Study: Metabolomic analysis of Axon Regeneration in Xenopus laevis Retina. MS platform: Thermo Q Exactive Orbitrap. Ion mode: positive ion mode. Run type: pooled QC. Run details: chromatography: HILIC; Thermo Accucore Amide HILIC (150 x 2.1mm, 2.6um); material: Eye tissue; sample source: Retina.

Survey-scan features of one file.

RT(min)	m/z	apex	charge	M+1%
4.43	181.9880	8.4e4	-	-
4.43	244.0662	8.4e4	-	-
4.43	150.0773	7.4e4	-	-
4.43	243.0822	7.0e4	-	-
4.44	135.0916	1.3e6	1	9
4.44	352.1818	7.4e5	-	-
4.44	521.3343	6.8e5	1	26
4.44	184.0452	5.8e5	1	15
4.44	485.3577	4.9e5	1	26
4.44	168.1260	3.4e5	-	-
4.44	166.0515	3.1e5	-	-
4.44	183.0613	3.0e5	-	-
4.44	212.9857	2.7e5	-	-
4.44	207.0780	2.4e5	-	-
4.44	224.0877	2.3e5	-	-
4.44	256.0245	2.0e5	-	-
4.44	212.1375	1.7e5	-	-
4.44	124.0242	1.7e5	-	-
4.44	236.1296	1.3e5	-	-
4.44	171.1126	1.2e5	-	-
4.44	214.9827	8.3e4	-	-
4.44	309.2459	8.0e4	-	-
4.44	254.1401	7.9e4	-	-
4.44	565.3606	7.9e4	-	-
4.44	307.0619	7.8e4	-	-
4.44	402.2327	7.8e4	-	-
4.44	768.5358	7.0e4	-	-
4.46	237.0300	5.0e5	1	10
4.46	226.0724	3.9e5	1	17
4.46	202.0557	1.8e5	-	-
4.46	441.3315	1.4e5	-	-
4.46	477.3083	1.1e5	-	-
4.48	129.1022	8.7e5	1	9
4.48	338.1413	7.1e4	-	-
4.50	131.0815	4.2e5	-	-
4.50	181.0282	3.8e5	-	-
4.50	210.1696	3.0e5	-	-
4.50	157.0970	2.6e5	-	-
4.50	160.0966	1.5e5	-	-
4.50	243.1826	1.5e5	2	39
4.50	178.1071	1.3e5	-	-
4.50	169.1333	1.3e5	-	-
4.50	384.7713	1.2e5	2	71
4.50	208.1540	1.1e5	-	-
4.50	85.0676	1.0e5	-	-
4.50	165.1119	1.0e5	-	-
4.50	163.1227	9.9e4	-	-
4.50	134.0810	9.8e4	-	-
4.50	210.1386	8.7e4	-	-
4.50	138.0912	8.5e4	-	-
4.50	221.1694	8.1e4	-	-
4.50	107.0705	7.9e4	-	-
4.50	591.9366	7.9e4	-	-
4.50	192.1228	7.6e4	-	-
4.50	140.1068	6.9e4	-	-
4.51	205.0969	9.6e5	1	14
4.51	241.0491	9.1e5	1	11
4.51	100.0872	6.7e5	-	-
4.51	222.0546	2.9e5	-	-
4.51	244.0924	2.6e5	-	-
4.51	200.0227	1.8e5	-	-
4.51	353.1851	1.8e5	-	-
4.51	170.1230	1.5e5	-	-
4.51	260.0437	1.3e5	-	-
4.51	140.0947	1.1e5	-	-
4.51	125.0710	8.3e4	-	-
4.51	156.1130	7.8e4	-	-
4.51	297.2460	7.8e4	-	-
4.51	164.0916	7.5e4	-	-
4.51	326.0738	7.5e4	-	-
4.53	208.1441	1.4e5	-	-
4.53	150.1123	8.7e4	-	-
4.58	79.9903	6.1e5	-	-
4.65	165.0507	9.0e5	-	-
4.65	181.0282	3.5e5	-	-
4.65	120.0808	1.8e5	-	-
4.65	207.1125	1.2e5	-	-
4.65	286.0640	9.9e4	-	-
4.65	252.1801	7.2e4	-	-
4.67	323.2244	1.3e6	1	9
4.67	278.0666	9.4e5	2	40
4.67	240.1801	4.0e5	-	-
4.67	284.0984	1.9e5	-	-
4.67	302.1957	1.8e5	-	-
4.67	196.1442	1.7e5	-	-
4.67	279.0645	1.1e5	2	40
4.67	224.1489	8.4e4	-	-
4.69	212.1489	4.2e5	-	-
4.69	183.1621	1.4e5	-	-
4.69	83.0685	1.3e5	-	-
4.71	238.0269	8.8e4	-	-
4.71	108.0810	7.9e4	-	-
4.74	197.0005	2.6e5	-	-
4.74	182.1385	1.9e5	-	-
4.76	116.1071	6.0e5	-	-
4.76	84.0579	4.3e5	1	9
4.78	266.1957	1.5e5	-	-
4.78	148.1138	1.4e5	-	-
4.78	148.1330	1.1e5	-	-
4.78	130.0974	9.7e4	-	-
